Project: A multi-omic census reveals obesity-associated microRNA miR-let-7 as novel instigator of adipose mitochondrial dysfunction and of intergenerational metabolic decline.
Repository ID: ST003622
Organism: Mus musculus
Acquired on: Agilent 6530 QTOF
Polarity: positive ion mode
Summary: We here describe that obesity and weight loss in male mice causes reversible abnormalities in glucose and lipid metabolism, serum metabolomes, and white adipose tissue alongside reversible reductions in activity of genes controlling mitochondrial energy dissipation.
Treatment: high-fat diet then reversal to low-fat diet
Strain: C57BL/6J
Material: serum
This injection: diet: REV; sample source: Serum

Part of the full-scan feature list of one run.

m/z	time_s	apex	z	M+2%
385.004	182	7.3e2	-	-
97.969	182	3.1e3	-	-
943.992	182	1.2e3	-	-
253.027	182	9.6e2	-	-
212.000	183	1.2e3	-	-
136.050	183	1.9e3	-	-
138.965	183	7.8e2	-	-
123.059	183	6.8e2	-	-
130.085	184	7.5e2	-	-
61.039	184	9.8e2	-	-
194.118	184	1.2e3	-	-
121.139	185	3.8e3	-	-
180.989	185	1.0e3	-	-
86.096	185	7.9e2	-	-
143.959	185	6.6e2	-	-
110.011	185	1.3e3	-	-
103.040	186	9.4e2	-	-
178.123	186	1.1e3	-	-
181.986	186	1.0e3	-	-
154.968	187	1.5e3	-	-
151.034	187	1.3e3	-	-
943.985	187	1.0e3	-	-
128.071	187	8.0e2	-	-
139.964	188	1.3e3	-	-
159.003	188	1.3e3	-	-
257.969	188	9.1e2	-	-
197.998	188	8.9e2	-	-
224.128	189	1.1e3	-	-
323.072	189	7.0e2	-	-
195.994	189	1.2e3	-	-
223.990	189	1.4e3	-	-
183.987	189	1.1e3	-	-
140.961	190	1.0e3	-	-
142.961	190	1.3e3	-	-
110.008	190	1.2e3	-	-
140.966	191	7.7e2	-	-
194.116	192	1.1e3	-	-
152.026	192	7.7e2	-	-
108.961	192	7.3e2	-	-
154.969	192	1.4e3	-	-
234.027	192	1.2e3	-	-
149.987	192	7.4e2	-	-
172.957	193	1.6e3	-	-
130.966	193	9.0e2	-	-
113.966	193	8.3e2	-	-
184.983	193	7.9e2	-	-
176.129	193	1.0e3	-	-
959.963	193	9.9e2	-	-
181.985	193	6.8e2	-	-
257.971	194	8.4e2	-	-
181.988	195	7.8e2	-	-
194.116	195	1.3e3	-	-
113.963	195	8.2e2	-	-
61.008	195	2.5e3	-	-
197.997	195	7.6e2	-	-
294.015	195	7.1e2	-	-
158.962	196	3.2e3	-	-
156.043	196	2.2e3	-	-
139.964	196	1.3e3	-	-
128.069	196	7.4e2	-	-
140.962	197	9.2e2	-	-
184.988	197	8.1e2	-	-
656.170	197	7.6e2	1	-
655.168	198	2.6e3	1	20
69.034	198	1.3e3	-	-
149.986	198	8.2e2	-	-
328.085	198	8.2e2	-	-
104.105	198	7.5e2	-	-
98.984	198	1.2e3	-	-
60.046	198	1.1e3	-	-
61.036	198	1.1e3	-	-
170.082	198	8.6e2	-	-
959.961	198	8.3e2	-	-
127.040	198	8.0e2	-	-
121.139	199	4.0e3	-	-
223.992	199	1.4e3	-	-
159.000	200	1.2e3	-	-
419.319	200	8.0e2	-	-
181.986	200	9.2e2	-	-
213.084	200	8.0e2	-	-
167.013	200	1.6e3	-	-
84.960	200	1.5e3	-	-
159.968	200	1.1e3	-	-
103.038	200	1.1e3	-	-
130.047	200	1.1e3	-	-
203.050	200	8.4e2	-	-
110.011	201	1.4e3	-	-
245.149	201	1.3e3	-	-
154.970	201	1.3e3	-	-
184.984	201	8.4e2	-	-
146.072	201	1.5e3	-	-
158.961	202	2.9e3	-	-
298.115	202	1.7e3	-	-
224.128	202	1.6e3	-	-
173.076	202	9.2e2	-	-
117.056	202	8.0e2	-	-
320.097	202	3.7e3	-	-
192.065	202	2.5e3	-	-
336.070	202	1.9e3	-	-
371.194	202	1.4e3	2	-
